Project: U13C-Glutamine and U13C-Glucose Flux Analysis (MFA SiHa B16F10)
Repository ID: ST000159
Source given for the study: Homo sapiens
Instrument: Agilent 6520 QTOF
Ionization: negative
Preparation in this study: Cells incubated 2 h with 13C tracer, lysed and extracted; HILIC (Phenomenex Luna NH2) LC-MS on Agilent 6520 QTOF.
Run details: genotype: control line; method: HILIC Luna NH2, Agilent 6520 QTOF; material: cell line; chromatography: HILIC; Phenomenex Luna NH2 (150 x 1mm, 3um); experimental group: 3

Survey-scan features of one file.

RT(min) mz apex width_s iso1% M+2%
11.77 712.920 1.2e3 43 - -
11.77 172.022 1.1e3 65 - -
11.79 792.900 2.6e3 63 - -
11.79 192.069 2.1e3 44 - -
11.79 816.872 1.5e3 65 - -
11.79 622.907 1.5e3 10 - -
11.79 786.904 1.1e3 13 - -
11.79 120.038 1.1e3 9 - -
11.80 651.881 1.0e3 6 - -
11.82 692.953 1.8e3 54 - -
11.82 510.022 1.8e3 61 - -
11.82 211.073 1.5e3 32 - -
11.82 898.858 1.2e3 37 - -
11.82 479.170 1.1e3 7 - -
11.84 716.921 1.9e3 68 - -
11.84 615.983 1.5e3 38 - -
11.84 202.051 1.2e3 11 - -
11.84 736.905 1.0e3 15 - -
11.84 227.201 1.0e3 116 - -
11.85 778.981 2.2e3 49 - -
11.85 734.876 2.2e3 71 43 -
11.85 468.941 2.1e3 43 - -
11.85 60.018 1.8e3 81 - -
11.85 608.974 1.5e3 32 - -
11.85 568.897 1.4e3 26 59 -
11.87 844.957 1.8e3 50 - -
11.87 462.931 1.5e3 15 - -
11.87 446.959 1.3e3 34 - -
11.87 466.955 1.3e3 32 - -
11.87 796.943 1.2e3 7 - -
11.87 302.947 1.0e3 9 - -
11.89 756.859 1.1e3 45 - -
11.90 165.040 3.8e3 46 - -
11.90 225.098 2.9e3 24 - -
11.90 686.923 1.4e3 13 - -
11.90 373.010 1.3e3 41 - -
11.90 334.142 1.2e3 36 - -
11.90 528.961 1.2e3 9 - -
11.90 402.982 1.1e3 7 - -
11.92 622.902 1.7e3 20 - -
